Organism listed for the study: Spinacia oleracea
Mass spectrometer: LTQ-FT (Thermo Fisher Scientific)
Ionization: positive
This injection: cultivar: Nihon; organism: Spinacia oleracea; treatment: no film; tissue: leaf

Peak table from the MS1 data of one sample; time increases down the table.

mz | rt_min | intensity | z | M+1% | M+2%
691.021 | 40.79 | 1.6e4 | - | - | -
308.001 | 40.79 | 1.6e4 | - | - | -
552.820 | 40.79 | 1.4e4 | - | - | -
541.282 | 40.85 | 2.3e4 | - | - | -
834.542 | 40.85 | 1.5e4 | 1 | 54 | -
614.279 | 40.85 | 7.3e3 | - | - | -
236.184 | 40.88 | 2.1e4 | - | - | -
425.263 | 40.88 | 1.2e4 | - | - | -
460.698 | 40.88 | 9.2e3 | - | - | -
470.358 | 40.88 | 7.3e3 | - | - | -
691.041 | 40.91 | 1.7e4 | - | - | -
394.894 | 40.91 | 9.9e3 | - | - | -
677.373 | 40.91 | 9.7e3 | - | - | -
552.847 | 40.91 | 8.3e3 | - | - | -
425.271 | 40.91 | 7.5e3 | - | - | -
493.338 | 40.94 | 1.9e4 | 1 | 29 | -
614.290 | 40.94 | 1.5e4 | - | - | -
637.381 | 40.94 | 1.4e4 | - | - | -
552.858 | 40.94 | 1.2e4 | - | - | -
1263.668 | 40.94 | 1.2e4 | 1 | 62 | -
394.903 | 40.94 | 7.7e3 | - | - | -
1382.037 | 40.98 | 1.1e4 | - | - | -
812.421 | 40.98 | 8.9e3 | - | - | -
614.260 | 41.01 | 1.7e4 | - | - | -
789.758 | 41.01 | 1.3e4 | - | - | -
350.117 | 41.04 | 2.4e4 | 1 | 19 | -
571.473 | 41.04 | 1.6e4 | - | - | -
551.855 | 41.04 | 1.0e4 | - | - | -
541.617 | 41.04 | 9.1e3 | - | - | -
541.283 | 41.07 | 2.4e4 | - | - | -
502.563 | 41.07 | 7.3e3 | - | - | -
760.514 | 41.10 | 2.6e4 | - | - | -
1182.160 | 41.10 | 7.3e3 | - | - | -
353.268 | 41.16 | 9.9e3 | - | - | -
1352.769 | 41.16 | 7.5e3 | - | - | -
681.407 | 41.19 | 1.3e4 | 1 | 47 | -
1067.572 | 41.23 | 2.2e4 | 1 | 99 | -
691.021 | 41.23 | 1.6e4 | - | - | -
614.244 | 41.23 | 1.5e4 | - | - | -
552.820 | 41.23 | 1.3e4 | - | - | -
460.687 | 41.23 | 7.9e3 | - | - | -
614.237 | 41.26 | 1.9e4 | - | - | -
552.811 | 41.26 | 1.7e4 | - | - | -
789.728 | 41.26 | 1.5e4 | - | - | -
460.680 | 41.26 | 1.3e4 | - | - | -
382.030 | 41.26 | 9.1e3 | - | - | -
335.258 | 41.26 | 8.0e3 | - | - | -
585.376 | 41.29 | 2.4e4 | 1 | 34 | -
1257.805 | 41.29 | 2.2e4 | 1 | 97 | 32
1239.794 | 41.29 | 9.3e3 | 1 | 101 | -
1046.614 | 41.29 | 7.7e3 | - | - | -
864.434 | 41.33 | 2.8e4 | 1 | 45 | 17
614.272 | 41.33 | 2.5e4 | - | - | -
1051.623 | 41.33 | 2.3e4 | 1 | 57 | 22
552.848 | 41.33 | 2.2e4 | - | - | -
789.775 | 41.33 | 2.1e4 | - | - | -
308.001 | 41.33 | 1.8e4 | 1 | 24 | -
890.356 | 41.33 | 1.7e4 | 1 | 42 | 72
599.392 | 41.33 | 1.7e4 | 1 | 41 | -
546.365 | 41.33 | 1.7e4 | 1 | 28 | -
394.892 | 41.33 | 1.5e4 | - | - | -
425.268 | 41.33 | 1.5e4 | - | - | -
502.590 | 41.33 | 1.5e4 | - | - | -
1105.670 | 41.33 | 1.4e4 | - | - | -
1134.750 | 41.33 | 9.0e3 | - | - | -
1324.737 | 41.33 | 8.2e3 | 2 | 178 | -
378.030 | 41.33 | 8.1e3 | - | - | -
261.221 | 41.33 | 7.3e3 | - | - | -
614.253 | 41.36 | 2.3e4 | - | - | -
691.032 | 41.36 | 2.2e4 | - | - | -
537.305 | 41.36 | 1.9e4 | 1 | 37 | -
553.279 | 41.36 | 1.5e4 | - | - | -
425.254 | 41.36 | 1.4e4 | - | - | -
394.880 | 41.36 | 1.4e4 | - | - | -
368.555 | 41.36 | 9.2e3 | - | - | -
345.520 | 41.36 | 8.1e3 | - | - | -
552.827 | 41.40 | 1.7e4 | - | - | -
789.746 | 41.40 | 1.7e4 | - | - | -
502.572 | 41.40 | 1.4e4 | - | - | -
921.360 | 41.40 | 1.3e4 | - | - | -
460.692 | 41.40 | 1.2e4 | - | - | -
1105.625 | 41.40 | 1.2e4 | - | - | -
552.858 | 41.49 | 7.8e3 | - | - | -
789.792 | 41.49 | 7.6e3 | - | - | -
614.265 | 41.53 | 1.3e4 | - | - | -
1382.043 | 41.53 | 9.7e3 | - | - | -
350.117 | 41.56 | 2.0e4 | - | - | -
425.248 | 41.56 | 8.9e3 | - | - | -
308.001 | 41.59 | 1.6e4 | - | - | -
541.616 | 41.59 | 8.2e3 | - | - | -
691.033 | 41.62 | 1.7e4 | - | - | -
614.254 | 41.65 | 1.7e4 | - | - | -
552.829 | 41.65 | 1.6e4 | - | - | -
835.546 | 41.65 | 1.2e4 | - | - | -
460.694 | 41.65 | 1.1e4 | - | - | -
502.573 | 41.65 | 1.1e4 | - | - | -
551.854 | 41.65 | 1.1e4 | - | - | -
425.255 | 41.65 | 1.0e4 | - | - | -
368.555 | 41.65 | 8.3e3 | - | - | -
614.245 | 41.70 | 1.7e4 | - | - | -
425.249 | 41.70 | 1.0e4 | - | - | -
394.873 | 41.70 | 1.0e4 | - | - | -
614.220 | 41.73 | 1.0e4 | - | - | -
552.800 | 41.73 | 9.4e3 | - | - | -
599.411 | 41.76 | 1.8e4 | 1 | 51 | -
315.093 | 41.76 | 9.3e3 | - | - | -
552.819 | 41.87 | 1.6e4 | - | - | -
614.240 | 41.87 | 1.5e4 | - | - | -
921.343 | 41.87 | 9.6e3 | - | - | -
812.419 | 41.87 | 8.3e3 | - | - | -
308.001 | 41.90 | 2.0e4 | - | - | -
1382.014 | 41.90 | 9.8e3 | - | - | -
698.434 | 41.94 | 1.6e4 | 1 | 38 | -
614.229 | 41.97 | 1.6e4 | - | - | -
691.008 | 41.97 | 1.6e4 | - | - | -
789.726 | 41.97 | 1.3e4 | - | - | -
394.868 | 41.97 | 1.0e4 | - | - | -
502.556 | 41.97 | 9.1e3 | - | - | -
1105.602 | 41.97 | 8.8e3 | - | - | -
691.020 | 42.00 | 1.7e4 | - | - | -
460.688 | 42.00 | 7.7e3 | - | - | -
789.757 | 42.03 | 1.1e4 | - | - | -
350.117 | 42.06 | 2.3e4 | - | - | -
572.477 | 42.12 | 8.0e3 | - | - | -
614.280 | 42.12 | 7.7e3 | - | - | -
789.750 | 42.15 | 1.3e4 | - | - | -
394.882 | 42.15 | 8.8e3 | - | - | -
425.256 | 42.15 | 8.1e3 | - | - | -
381.036 | 42.15 | 8.1e3 | - | - | -
502.575 | 42.18 | 7.9e3 | - | - | -
691.048 | 42.21 | 1.8e4 | - | - | -
614.268 | 42.21 | 1.6e4 | - | - | -
789.766 | 42.21 | 1.4e4 | - | - | -
425.266 | 42.21 | 1.0e4 | - | - | -
1105.657 | 42.21 | 9.9e3 | - | - | -
460.706 | 42.21 | 9.1e3 | - | - | -
368.563 | 42.21 | 7.9e3 | - | - | -
541.616 | 42.24 | 7.6e3 | - | - | -
745.494 | 42.27 | 1.9e4 | - | - | -
502.581 | 42.27 | 9.7e3 | - | - | -
504.309 | 42.31 | 1.6e4 | 1 | 39 | -
691.038 | 42.31 | 1.4e4 | - | - | -
614.259 | 42.31 | 1.4e4 | - | - | -
743.463 | 42.34 | 9.3e3 | - | - | -
502.598 | 42.34 | 8.4e3 | - | - | -
552.843 | 42.40 | 1.5e4 | - | - | -
394.892 | 42.40 | 1.1e4 | - | - | -
236.184 | 42.43 | 2.6e4 | - | - | -
425.284 | 42.43 | 7.7e3 | - | - | -
309.998 | 42.46 | 1.9e4 | - | - | -
483.273 | 42.50 | 2.0e4 | 1 | 25 | -
1105.628 | 42.50 | 9.5e3 | - | - | -
572.477 | 42.50 | 8.3e3 | - | - | -
835.546 | 42.50 | 7.9e3 | - | - | -
541.282 | 42.53 | 2.7e4 | - | - | -
1104.707 | 42.53 | 7.3e3 | - | - | -
789.774 | 42.56 | 1.5e4 | - | - | -
541.616 | 42.62 | 1.0e4 | - | - | -
858.541 | 42.62 | 8.9e3 | - | - | -
394.902 | 42.62 | 8.2e3 | - | - | -
1182.159 | 42.62 | 8.0e3 | - | - | -
732.612 | 42.65 | 2.2e4 | - | - | -
308.001 | 42.65 | 1.6e4 | - | - | -
1104.711 | 42.68 | 8.7e3 | - | - | -
614.305 | 42.71 | 1.7e4 | - | - | -
789.818 | 42.71 | 1.1e4 | - | - | -
378.030 | 42.71 | 7.9e3 | - | - | -
936.561 | 42.71 | 7.9e3 | 1 | 53 | -
394.894 | 42.73 | 1.0e4 | - | - | -
454.302 | 42.73 | 9.1e3 | - | - | -
1270.803 | 42.76 | 2.1e4 | 1 | 63 | 37
614.287 | 42.76 | 1.4e4 | - | - | -
789.790 | 42.76 | 1.3e4 | - | - | -
614.293 | 42.76 | 1.0e4 | - | - | -
502.603 | 42.76 | 1.0e4 | - | - | -
1360.870 | 42.76 | 8.8e3 | 1 | 96 | -
811.920 | 42.79 | 2.8e4 | - | - | -
691.070 | 42.79 | 1.6e4 | - | - | -
1037.062 | 42.79 | 1.3e4 | 2 | 80 | -
425.280 | 42.79 | 1.1e4 | - | - | -
1062.570 | 42.79 | 8.3e3 | 1 | 74 | -
482.325 | 42.79 | 7.8e3 | - | - | -
382.030 | 42.79 | 7.4e3 | - | - | -
691.056 | 42.82 | 2.0e4 | - | - | -
308.001 | 42.82 | 2.0e4 | - | - | -
614.276 | 42.82 | 1.9e4 | - | - | -
552.850 | 42.82 | 1.6e4 | - | - | -
394.894 | 42.82 | 1.3e4 | - | - | -
502.591 | 42.82 | 1.2e4 | - | - | -
425.273 | 42.82 | 1.1e4 | - | - | -
460.712 | 42.82 | 1.1e4 | - | - | -
368.568 | 42.82 | 9.6e3 | - | - | -
691.044 | 42.88 | 1.5e4 | - | - | -
1105.655 | 42.88 | 1.1e4 | - | - | -
502.581 | 42.88 | 8.4e3 | - | - | -
691.033 | 42.97 | 1.7e4 | - | - | -
552.830 | 43.00 | 1.5e4 | - | - | -
394.883 | 43.00 | 1.1e4 | - | - | -
812.420 | 43.00 | 9.7e3 | - | - | -
502.550 | 43.06 | 1.1e4 | - | - | -
